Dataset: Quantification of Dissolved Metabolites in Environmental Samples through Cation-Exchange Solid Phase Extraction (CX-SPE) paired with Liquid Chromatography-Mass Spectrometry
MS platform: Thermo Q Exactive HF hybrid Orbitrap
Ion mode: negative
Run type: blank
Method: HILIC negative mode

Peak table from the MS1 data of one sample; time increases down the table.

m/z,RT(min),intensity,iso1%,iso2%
350.871,17.33,3.9e4,-,-
78.958,17.34,4.0e4,-,-
138.987,17.38,4.3e4,-,-
219.088,17.38,4.1e4,-,-
200.094,17.39,9.1e4,-,-
436.835,17.39,4.1e4,-,-
101.023,17.46,1.0e5,-,-
209.009,17.47,9.8e4,-,-
61.002,17.49,1.6e5,-,-
61.017,17.51,9.5e4,-,-
125.899,17.51,5.2e4,-,-
220.936,17.54,6.1e4,-,-
101.060,17.59,1.7e5,-,-
140.046,17.62,1.1e5,-,-
177.041,17.62,6.2e4,-,-
170.047,17.62,4.6e4,-,-
158.055,17.62,4.4e4,-,-
230.068,17.62,4.1e4,-,-
143.035,17.64,7.0e4,-,-
117.020,17.64,6.3e4,-,-
141.000,17.65,1.4e5,-,-
125.071,17.67,3.9e4,-,-
155.946,17.67,3.9e4,-,-
162.067,17.69,2.4e5,-,-
94.029,17.69,1.0e5,-,-
94.004,17.69,9.8e4,-,-
138.030,17.69,9.6e4,-,-
123.019,17.69,8.8e4,-,-
135.030,17.69,7.3e4,-,-
181.073,17.69,4.2e4,-,-
119.035,17.69,4.2e4,-,-
168.077,17.69,4.1e4,-,-
61.004,17.70,4.5e4,-,-
215.094,17.70,4.3e4,-,-
143.107,17.72,1.0e5,-,-
151.062,17.72,6.5e4,-,-
212.133,17.74,7.2e4,-,-
61.027,17.77,7.6e4,-,-
61.002,17.79,1.7e5,-,-
172.070,17.79,4.1e4,-,-
125.899,17.80,6.1e4,-,-
257.968,17.83,6.8e4,-,-
218.068,17.83,4.5e4,-,-
170.996,17.85,4.9e4,-,-
61.996,17.95,2.5e5,-,-
267.100,17.95,4.1e4,-,-
157.011,17.98,4.7e4,-,-
156.041,18.01,4.0e4,-,-
227.089,18.06,5.2e4,-,-
134.864,18.06,4.0e4,-,-
212.017,18.08,5.9e4,-,-
158.055,18.10,4.1e4,-,-
110.939,18.11,7.2e4,-,-
119.035,18.13,4.9e4,-,-
92.013,18.13,4.0e4,-,-
212.131,18.16,6.7e4,-,-
125.899,18.18,4.8e4,-,-
61.027,18.20,5.9e4,-,-
182.047,18.20,5.0e4,-,-
115.039,18.23,9.8e4,-,-
183.067,18.25,9.5e4,-,-
82.960,18.25,4.0e4,-,-
131.043,18.25,4.0e4,-,-
61.116,18.26,1.7e5,-,-
97.003,18.26,4.7e4,-,-
159.030,18.28,8.3e4,-,-
129.055,18.28,7.7e4,-,-
61.027,18.28,7.0e4,-,-
176.057,18.28,6.0e4,-,-
220.084,18.28,5.3e4,-,-
234.100,18.28,4.4e4,-,-
137.071,18.28,4.3e4,-,-
112.051,18.28,4.1e4,-,-
111.008,18.28,4.0e4,-,-
160.070,18.28,3.9e4,-,-
61.036,18.31,5.5e4,-,-
125.899,18.31,5.5e4,-,-
143.071,18.33,4.4e4,-,-
212.019,18.34,6.1e4,-,-
114.935,18.36,9.4e4,-,-
181.073,18.36,4.1e4,-,-
157.011,18.38,5.8e4,-,-
93.018,18.38,4.1e4,-,-
61.001,18.41,2.4e5,-,-
141.000,18.43,1.5e5,-,-
212.132,18.43,7.3e4,-,-
211.063,18.43,4.4e4,-,-
123.067,18.43,4.0e4,-,-
196.976,18.44,1.1e5,-,-
61.017,18.44,1.0e5,-,-
96.984,18.44,8.9e4,-,-
212.017,18.44,5.9e4,-,-
110.071,18.44,3.9e4,-,-
84.990,18.46,5.2e4,-,-
239.106,18.47,5.6e4,-,-
224.094,18.47,3.9e4,-,-
227.093,18.49,7.2e4,-,-
113.023,18.49,4.1e4,-,-
61.116,18.51,1.6e5,-,-
110.043,18.51,1.2e5,-,-
